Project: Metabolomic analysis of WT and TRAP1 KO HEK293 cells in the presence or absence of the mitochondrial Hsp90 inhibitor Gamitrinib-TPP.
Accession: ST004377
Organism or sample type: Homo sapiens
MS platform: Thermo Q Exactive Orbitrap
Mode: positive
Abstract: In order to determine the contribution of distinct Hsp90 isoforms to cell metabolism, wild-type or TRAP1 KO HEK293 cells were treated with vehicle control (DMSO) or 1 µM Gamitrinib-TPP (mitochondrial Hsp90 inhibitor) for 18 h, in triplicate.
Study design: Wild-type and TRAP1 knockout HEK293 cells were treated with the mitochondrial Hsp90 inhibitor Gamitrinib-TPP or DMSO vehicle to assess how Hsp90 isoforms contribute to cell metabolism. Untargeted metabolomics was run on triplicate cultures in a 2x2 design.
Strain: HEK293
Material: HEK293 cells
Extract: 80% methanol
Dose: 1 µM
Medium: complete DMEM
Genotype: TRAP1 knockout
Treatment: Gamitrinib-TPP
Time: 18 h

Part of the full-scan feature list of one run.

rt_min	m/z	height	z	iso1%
11.09	259.190	2.9e4	-	-
11.09	168.123	2.6e4	-	-
11.09	108.068	2.6e4	-	-
11.09	764.075	2.5e4	-	-
11.09	702.072	2.4e4	-	-
11.09	536.165	2.3e4	-	-
11.09	151.087	2.2e4	-	-
11.09	89.107	2.1e4	-	-
11.09	159.169	2.1e4	-	-
11.09	724.083	1.9e4	-	-
11.09	171.138	1.7e4	-	-
11.09	134.060	1.4e4	-	-
11.09	121.086	1.4e4	-	-
11.11	156.070	8.2e4	-	-
11.11	156.071	6.9e4	-	-
11.11	246.079	6.8e4	-	-
11.11	138.066	5.0e4	-	-
11.11	328.043	4.3e4	-	-
11.11	411.051	4.0e4	-	-
11.11	120.056	3.2e4	-	-
11.11	435.085	2.8e4	-	-
11.11	73.788	2.7e4	-	-
11.11	790.071	2.6e4	-	-
11.11	766.038	2.3e4	-	-
11.11	294.129	2.0e4	-	-
11.11	227.102	2.0e4	-	-
11.11	86.024	1.9e4	-	-
11.11	142.061	1.8e4	-	-
11.11	274.274	1.8e4	-	-
11.11	342.073	1.8e4	-	-
11.11	286.076	1.4e4	-	-
11.11	156.088	1.4e4	-	-
11.11	136.022	1.3e4	-	-
11.13	266.123	8.6e4	-	-
11.13	73.789	6.4e4	-	-
11.13	304.049	2.8e4	-	-
11.13	180.102	2.0e4	-	-
11.13	542.199	2.0e4	-	-
11.13	202.123	2.0e4	-	-
11.13	115.050	1.8e4	-	-
11.13	287.121	1.5e4	-	-
11.15	150.076	3.4e4	-	-
11.15	369.067	3.1e4	-	-
11.15	320.091	2.4e4	-	-
11.15	157.085	2.4e4	-	-
11.15	363.187	2.2e4	-	-
11.15	183.975	2.2e4	-	-
11.15	835.104	2.1e4	-	-
11.15	210.087	1.7e4	-	-
11.15	175.108	1.7e4	-	-
11.15	610.183	1.4e4	-	-
11.17	129.139	3.1e4	-	-
11.17	480.118	2.6e4	-	-
11.17	208.075	2.1e4	-	-
11.17	231.143	1.9e4	-	-
11.17	127.112	1.8e4	-	-
11.17	244.933	1.7e4	-	-
11.19	249.096	5.8e4	-	-
11.19	323.145	5.0e4	-	-
11.19	260.027	4.0e4	-	-
11.19	265.931	3.3e4	-	-
11.19	318.065	3.2e4	-	-
11.19	124.076	2.7e4	-	-
11.19	290.065	2.0e4	-	-
11.21	272.080	2.0e5	1	9
11.21	294.061	7.7e4	-	-
11.21	238.045	7.4e4	-	-
11.21	345.127	5.4e4	-	-
11.21	393.297	5.0e4	-	-
11.21	209.969	4.8e4	-	-
11.21	334.996	3.7e4	-	-
11.21	225.072	3.1e4	-	-
11.21	479.246	2.1e4	-	-
11.21	267.928	2.0e4	-	-
11.21	316.044	1.9e4	-	-
11.21	405.199	1.9e4	-	-
11.21	169.097	1.8e4	-	-
11.21	248.160	1.7e4	-	-
11.21	266.173	1.6e4	-	-
11.21	143.107	1.4e4	-	-
11.21	375.972	1.3e4	-	-
11.24	207.972	1.4e5	-	-
11.24	277.038	1.2e5	-	-
11.24	88.039	9.4e4	-	-
11.24	165.988	9.2e4	-	-
11.24	331.964	6.9e4	-	-
11.24	100.039	3.1e4	-	-
11.24	152.082	2.3e4	-	-
11.24	271.021	2.3e4	-	-
11.24	155.081	2.2e4	-	-
11.24	84.056	2.0e4	-	-
11.26	139.027	6.5e4	-	-
11.26	269.972	1.8e4	-	-
11.26	293.012	1.5e4	-	-
11.28	282.056	5.5e4	-	-
11.28	184.027	4.3e4	-	-
11.28	106.046	4.3e4	-	-
11.28	220.067	3.6e4	-	-
11.28	246.156	3.5e4	-	-
11.28	223.946	3.2e4	-	-
11.28	241.029	2.7e4	-	-
11.28	267.024	2.7e4	-	-
11.28	107.047	1.9e4	-	-
11.28	349.975	1.9e4	-	-
11.28	283.042	1.8e4	-	-
11.28	186.185	1.8e4	-	-
11.28	109.076	1.7e4	-	-
11.28	224.128	1.7e4	-	-
11.28	289.006	1.6e4	-	-
11.30	710.096	4.0e4	-	-
11.30	301.052	2.0e4	-	-
11.30	393.117	1.8e4	-	-
11.32	214.059	1.2e5	-	-
11.32	688.114	1.2e5	1	34
11.32	310.057	1.1e5	-	-
11.32	276.048	8.2e4	-	-
11.32	332.038	5.1e4	-	-
11.32	164.092	3.7e4	-	-
11.32	245.042	2.6e4	-	-
11.32	141.066	2.5e4	-	-
11.32	166.107	2.5e4	-	-
11.32	177.100	2.4e4	-	-
11.32	213.016	1.8e4	-	-
11.32	322.910	1.4e4	-	-
11.34	290.085	2.0e5	1	12
11.34	280.139	7.8e4	-	-
11.34	128.953	4.9e4	-	-
11.34	370.052	3.6e4	-	-
11.34	408.050	2.8e4	-	-
11.34	312.067	2.1e4	-	-
11.34	141.102	1.6e4	-	-
11.34	133.097	1.6e4	-	-
11.34	96.064	1.4e4	-	-
11.34	74.013	1.4e4	-	-
11.36	222.055	2.0e5	-	-
11.36	270.064	1.9e5	1	10
11.36	251.069	1.4e5	-	-
11.36	146.980	7.4e4	-	-
11.36	390.011	5.0e4	-	-
11.36	227.061	4.6e4	-	-
11.36	381.079	3.5e4	-	-
11.36	115.087	3.4e4	-	-
11.36	70.065	3.3e4	-	-
11.36	330.129	3.0e4	-	-
11.36	200.103	2.9e4	-	-
11.36	703.102	2.9e4	-	-
11.36	157.134	2.5e4	-	-
11.36	160.097	2.4e4	-	-
11.36	146.019	2.3e4	-	-
11.36	325.113	2.1e4	-	-
11.36	313.114	1.7e4	-	-
11.36	610.184	1.7e4	-	-
11.36	153.102	1.6e4	-	-
11.36	318.098	1.4e4	-	-
11.38	348.070	2.0e5	1	16
11.38	234.097	1.7e5	-	-
11.38	133.080	1.2e5	-	-
11.38	681.120	1.1e5	-	-
11.38	368.029	8.7e4	-	-
11.38	113.071	5.2e4	-	-
11.38	131.118	5.1e4	-	-
11.38	202.071	3.9e4	-	-
11.38	114.055	3.7e4	-	-
11.38	182.081	3.6e4	-	-
11.38	112.051	3.0e4	-	-
11.38	264.013	3.0e4	-	-
11.38	218.150	3.0e4	-	-
11.38	675.109	2.7e4	-	-
11.38	392.287	2.5e4	-	-
11.38	141.091	2.0e4	-	-
11.38	133.086	1.8e4	-	-
11.40	250.092	5.5e4	-	-
11.40	183.062	4.1e4	-	-
11.40	361.171	3.6e4	-	-
11.40	557.103	2.8e4	-	-
11.40	322.106	2.3e4	-	-
11.40	290.135	2.3e4	-	-
11.40	123.100	2.3e4	-	-
11.40	186.112	2.1e4	-	-
11.40	153.066	2.0e4	-	-
11.42	206.077	1.3e5	-	-
11.42	345.084	8.1e4	-	-
11.42	386.068	7.9e4	-	-
11.42	155.118	7.6e4	-	-
11.42	653.128	5.1e4	-	-
11.42	241.227	5.0e4	-	-
11.42	541.160	3.4e4	-	-
11.42	391.182	3.3e4	-	-
11.42	322.070	3.3e4	-	-
11.42	204.087	3.2e4	-	-
11.42	201.037	2.7e4	-	-
11.42	149.071	2.4e4	-	-
11.42	70.793	1.5e4	-	-
11.44	323.101	1.4e5	-	-
11.44	125.000	1.3e5	-	-
11.44	639.153	9.5e4	-	-
11.44	308.062	7.8e4	-	-
11.44	172.169	4.7e4	-	-
11.44	237.196	4.6e4	-	-
11.44	228.037	4.1e4	-	-
11.44	966.221	4.1e4	-	-
11.44	333.071	4.0e4	-	-
11.44	172.152	3.6e4	-	-
11.44	241.129	3.2e4	-	-
11.44	843.205	3.1e4	-	-
11.44	477.142	2.8e4	-	-
11.46	519.179	1.5e5	1	24
11.46	76.021	1.3e5	-	-
11.46	190.107	1.1e5	-	-
11.46	321.122	7.9e4	-	-
11.46	340.081	6.6e4	-	-
11.46	245.059	6.4e4	-	-
11.46	184.054	4.4e4	-	-
11.46	139.087	4.2e4	-	-
11.46	821.224	4.2e4	-	-
11.46	433.204	3.9e4	-	-
11.46	144.102	3.3e4	-	-
11.46	274.103	3.3e4	-	-
11.48	77.021	1.3e5	-	-
11.48	162.022	1.2e5	-	-
11.48	291.065	8.1e4	-	-
11.48	343.123	5.6e4	-	-
11.48	922.258	5.5e4	1	34
11.48	353.124	5.2e4	-	-
11.50	229.227	9.8e4	-	-
11.50	360.150	9.3e4	-	-
11.50	798.240	8.5e4	-	-
11.50	551.123	5.1e4	-	-
11.50	573.105	4.5e4	-	-
11.50	696.203	4.1e4	-	-
11.50	944.240	3.7e4	-	-
11.52	202.180	1.6e5	-	-
11.52	184.087	1.5e5	-	-
11.52	820.222	1.2e5	-	-
11.52	529.113	9.6e4	-	-
11.52	347.156	9.0e4	-	-
11.52	842.204	7.7e4	-	-
11.52	184.046	7.1e4	-	-
11.52	177.033	6.1e4	-	-
11.52	76.020	5.7e4	-	-
11.52	308.056	5.3e4	-	-
11.52	199.180	4.8e4	-	-
11.52	94.065	4.6e4	-	-
11.52	104.107	4.4e4	-	-
11.52	159.113	4.1e4	-	-
11.54	308.115	1.4e5	-	-
11.54	311.098	7.8e4	-	-
11.54	184.049	5.7e4	-	-
11.54	613.158	3.7e4	-	-
11.56	428.179	2.0e5	-	-
11.56	395.161	1.7e5	-	-
11.56	166.026	1.4e5	-	-
11.56	184.057	1.1e5	-	-
11.56	463.125	8.3e4	-	-
11.56	330.052	5.6e4	-	-
11.56	184.107	4.8e4	-	-
11.56	184.099	4.0e4	-	-
11.58	263.049	1.5e5	-	-
11.58	175.071	6.4e4	-	-
11.58	499.107	5.4e4	-	-
11.58	127.087	4.9e4	-	-
11.58	202.977	2.7e4	-	-
11.58	485.108	2.1e4	-	-
11.60	535.121	2.0e5	-	-
11.60	617.139	1.5e5	-	-
11.60	148.048	1.2e5	-	-
11.60	389.121	9.9e4	-	-
11.60	108.081	8.9e4	-	-
11.60	557.102	7.5e4	-	-
11.60	361.089	6.7e4	-	-
11.60	366.109	5.6e4	-	-
11.60	493.091	5.1e4	-	-
11.62	131.047	1.1e5	-	-
11.62	98.984	9.3e4	-	-
11.62	131.082	6.4e4	-	-
11.62	224.027	6.0e4	-	-
11.62	366.024	2.9e4	-	-
11.64	194.084	1.6e5	-	-
11.64	595.158	1.5e5	-	-
11.64	148.107	1.3e5	-	-
11.64	184.060	1.2e5	-	-
11.64	258.110	1.0e5	-	-
11.64	272.171	1.0e5	-	-
11.64	490.176	8.6e4	-	-
11.64	75.031	6.8e4	-	-
11.64	100.112	6.2e4	-	-
11.64	126.074	6.2e4	-	-
11.64	134.081	6.0e4	-	-
11.64	198.209	5.9e4	-	-
11.64	381.079	3.3e4	2	76
11.66	250.093	9.9e4	-	-
11.66	317.083	7.1e4	-	-
11.66	106.086	7.0e4	-	-
11.66	661.104	6.8e4	-	-
11.66	126.128	6.7e4	-	-
11.66	103.062	3.3e4	-	-
11.66	187.081	2.9e4	-	-
11.66	74.023	1.9e4	-	-
11.66	71.073	1.6e4	-	-
11.68	172.060	1.9e5	-	-
11.68	189.087	1.6e5	-	-
11.68	639.122	1.1e5	-	-
11.68	264.054	9.6e4	-	-
11.68	495.074	8.0e4	-	-
11.68	457.109	6.1e4	-	-
11.68	146.081	5.2e4	-	-
11.68	322.017	3.5e4	-	-
11.70	471.141	1.9e5	-	-
11.70	276.119	1.9e5	-	-
11.70	515.104	1.8e5	1	15
11.70	250.051	1.7e5	-	-
11.70	168.032	1.4e5	-	-
11.70	359.148	1.1e5	-	-
11.70	188.176	7.6e4	-	-
11.70	85.028	7.4e4	-	-
11.70	138.091	7.0e4	-	-
11.70	331.126	6.1e4	-	-
11.70	244.165	5.6e4	-	-
11.70	593.082	2.7e4	-	-
11.70	515.162	2.4e4	-	-
11.70	85.052	2.1e4	-	-
11.70	351.993	2.0e4	-	-
11.70	268.060	2.0e4	-	-
11.72	148.074	2.1e5	-	-
11.72	332.095	1.9e5	-	-
11.72	310.113	1.3e5	-	-
11.72	260.074	1.1e5	-	-
11.72	165.113	1.0e5	-	-
11.72	333.060	9.3e4	-	-
11.72	131.162	6.8e4	-	-
11.72	405.198	6.8e4	-	-
11.72	89.071	5.1e4	-	-
11.72	213.142	4.7e4	-	-
11.74	130.054	2.1e5	-	-
11.74	148.039	1.9e5	-	-
11.74	326.030	8.6e4	-	-
11.74	479.091	8.4e4	-	-
11.74	501.074	7.8e4	-	-
11.74	233.051	7.6e4	-	-
11.74	362.009	7.3e4	-	-
11.74	348.012	6.8e4	-	-
11.74	397.072	5.6e4	-	-
11.74	619.105	5.2e4	-	-
11.74	232.101	5.0e4	-	-
11.74	252.054	4.9e4	-	-
11.74	141.066	3.7e4	-	-
11.74	291.118	1.8e4	-	-
11.76	370.004	1.5e5	-	-
11.76	148.014	7.9e4	-	-
11.76	178.024	7.9e4	-	-
11.76	311.060	7.8e4	-	-
11.76	480.113	5.4e4	-	-
11.76	414.030	5.3e4	-	-
11.76	148.031	5.0e4	-	-
11.76	262.151	4.9e4	-	-
11.76	301.564	3.9e4	-	-
11.76	453.067	3.7e4	-	-
11.78	293.084	8.3e4	-	-
11.78	383.041	8.2e4	-	-
11.78	94.053	5.2e4	-	-
11.78	144.138	5.0e4	-	-
11.78	312.052	5.0e4	-	-
11.78	128.143	4.4e4	-	-
11.78	347.156	4.3e4	-	-
11.78	369.007	4.1e4	-	-
11.78	305.101	4.0e4	-	-
11.78	373.065	3.5e4	-	-
11.78	355.042	3.2e4	-	-
11.78	148.098	3.0e4	-	-
11.80	186.016	1.4e5	-	-
11.80	207.998	1.3e5	-	-
11.80	151.097	6.2e4	-	-
11.80	195.123	5.9e4	-	-
11.80	97.076	4.4e4	-	-
11.80	326.014	3.4e4	-	-
11.82	150.091	4.3e4	-	-
11.82	269.074	3.7e4	-	-
11.82	304.175	3.0e4	-	-
11.82	242.284	2.9e4	-	-
11.82	126.077	2.9e4	-	-
11.82	146.092	2.9e4	-	-
11.82	377.033	2.8e4	-	-
11.82	84.056	2.6e4	-	-
11.82	189.135	2.6e4	-	-
11.82	376.094	2.5e4	-	-
11.82	157.097	2.4e4	-	-
11.82	200.023	2.4e4	-	-
11.82	141.102	2.2e4	-	-
11.84	144.066	1.4e5	-	-
11.84	214.006	8.1e4	-	-
11.84	112.076	5.2e4	-	-
11.84	325.061	4.0e4	-	-
11.84	125.107	3.3e4	-	-
11.84	130.123	2.7e4	-	-
11.84	143.082	2.6e4	-	-
11.84	290.001	2.6e4	-	-
11.84	157.074	2.6e4	-	-
11.84	270.001	2.5e4	-	-
11.84	421.112	2.5e4	-	-
11.84	98.071	1.9e4	-	-
